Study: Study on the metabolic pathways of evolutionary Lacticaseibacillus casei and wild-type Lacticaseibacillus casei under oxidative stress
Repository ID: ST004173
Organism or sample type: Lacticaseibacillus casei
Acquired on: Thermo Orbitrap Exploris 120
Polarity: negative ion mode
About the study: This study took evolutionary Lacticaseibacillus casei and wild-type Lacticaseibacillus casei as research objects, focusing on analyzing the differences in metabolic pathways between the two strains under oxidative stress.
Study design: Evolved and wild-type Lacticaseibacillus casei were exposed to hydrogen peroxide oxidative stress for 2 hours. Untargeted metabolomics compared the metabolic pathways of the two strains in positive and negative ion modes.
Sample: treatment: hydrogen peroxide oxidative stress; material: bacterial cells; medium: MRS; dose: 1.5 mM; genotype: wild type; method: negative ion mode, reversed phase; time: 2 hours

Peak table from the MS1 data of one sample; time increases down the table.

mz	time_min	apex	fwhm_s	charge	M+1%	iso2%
376.1357	1.10	7.7e5	2	-	-	-
414.1630	1.10	6.9e5	3	-	-	-
343.2098	1.10	6.3e5	1	-	-	-
675.2590	1.10	6.1e5	1	-	-	-
345.1413	1.10	5.3e5	4	-	-	-
429.1262	1.10	4.6e5	6	-	-	-
187.1088	1.11	2.8e6	2	1	11	-
346.1618	1.11	1.5e6	2	1	11	-
644.2530	1.11	1.4e6	2	1	35	-
554.0781	1.11	8.9e5	2	-	-	-
318.1670	1.11	7.8e5	2	-	-	-
538.1791	1.11	5.8e5	2	-	-	-
325.1518	1.11	5.2e5	3	-	-	-
201.0882	1.11	4.6e5	2	-	-	-
277.1229	1.11	4.2e5	3	-	-	-
420.2351	1.11	1.8e6	2	-	-	-
288.1565	1.11	1.7e6	2	-	-	-
258.1823	1.11	1.6e6	2	-	-	-
472.2034	1.11	1.4e6	1	-	-	-
390.1060	1.11	1.2e6	2	-	-	-
426.2469	1.11	1.1e6	2	1	15	-
655.1988	1.11	9.4e5	1	-	-	-
386.1682	1.11	8.4e5	2	-	-	-
357.1413	1.11	7.9e5	3	-	-	-
416.1785	1.11	7.8e5	2	-	-	-
586.1687	1.11	6.2e5	1	-	-	-
604.1412	1.11	5.7e5	2	-	-	-
379.1723	1.11	5.6e5	5	-	-	-
744.2991	1.11	5.5e5	5	2	60	-
442.1582	1.11	4.8e5	5	-	-	-
349.1613	1.11	4.4e5	4	-	-	-
328.1168	1.12	2.2e6	2	-	-	-
585.2875	1.12	2.0e6	2	1	29	-
400.1836	1.12	1.8e6	3	1	22	-
385.1361	1.12	1.7e6	2	1	17	-
350.0756	1.12	1.5e6	2	-	-	-
421.1462	1.12	1.0e6	2	-	-	-
355.1621	1.12	9.9e5	3	-	-	-
534.2306	1.12	8.4e5	1	-	-	-
421.1827	1.12	7.3e5	2	-	-	-
597.2638	1.12	6.9e5	7	-	-	-
339.0598	1.12	6.7e5	2	-	-	-
330.1135	1.12	6.5e5	2	-	-	-
370.1251	1.12	5.7e5	1	-	-	-
73.0294	1.12	3.2e6	1	-	-	-
274.1408	1.12	3.1e6	3	1	11	-
309.1094	1.12	2.8e6	2	-	-	-
412.1126	1.12	2.5e6	2	1	13	-
329.0925	1.12	2.2e6	2	1	17	-
343.1621	1.12	1.5e6	3	-	-	-
276.0176	1.12	1.4e6	2	1	14	-
261.1092	1.12	1.1e6	2	-	-	-
115.0037	1.12	1.1e6	2	-	-	-
629.2542	1.12	1.0e6	5	-	-	-
374.1565	1.12	8.7e5	2	-	-	-
513.1952	1.12	7.0e5	5	-	-	-
645.1429	1.12	5.9e5	2	-	-	-
466.2400	1.12	5.8e5	1	-	-	-
121.0295	1.12	5.5e5	80	-	-	-
116.0717	1.12	5.0e5	4	-	-	-
415.1829	1.12	5.0e5	2	-	-	-
175.0248	1.13	2.8e6	2	-	-	-
318.0610	1.13	2.2e6	2	1	11	29
426.1628	1.13	2.0e6	2	1	22	-
524.1747	1.13	1.9e6	2	1	25	-
412.1839	1.13	1.6e6	3	1	21	-
353.1563	1.13	1.2e6	2	-	-	-
231.1350	1.13	1.1e6	2	-	-	-
238.0721	1.13	1.0e6	3	1	20	-
411.1271	1.13	9.7e5	2	-	-	-
372.1173	1.13	9.6e5	2	-	-	-
611.1817	1.13	7.8e5	1	-	-	-
328.0898	1.13	6.7e5	2	-	-	-
565.1768	1.13	6.0e5	1	-	-	-
217.1193	1.13	2.6e6	2	1	12	-
370.1730	1.13	2.6e6	3	1	19	-
456.1849	1.13	1.7e6	2	-	-	-
509.1638	1.13	1.3e6	2	-	-	-
380.0621	1.13	1.3e6	2	-	-	-
380.0507	1.13	1.1e6	2	-	-	-
375.0254	1.13	9.4e5	3	-	-	-
302.0331	1.13	7.2e5	2	-	-	-
601.1526	1.13	6.8e5	1	-	-	-
411.1702	1.13	6.3e5	4	-	-	-
157.0143	1.13	6.1e5	1	-	-	-
361.0886	1.13	4.7e5	3	-	-	-
302.1722	1.13	4.7e5	2	-	-	-
441.1738	1.14	2.6e6	2	1	18	-
559.2369	1.14	1.6e6	3	-	-	-
586.1418	1.14	1.5e6	2	1	25	44
493.2514	1.14	1.1e6	3	1	39	-
683.2007	1.14	8.7e5	1	-	-	-
420.1986	1.14	6.3e5	3	-	-	-
843.3139	1.14	5.9e5	2	-	-	-
430.1219	1.14	5.6e5	1	-	-	-
724.2660	1.14	5.4e5	1	-	-	-
416.2513	1.14	5.3e5	2	-	-	-
663.1466	1.14	4.8e5	2	-	-	-
99.0087	1.14	3.3e6	3	-	-	-
668.1916	1.14	2.6e6	2	1	30	-
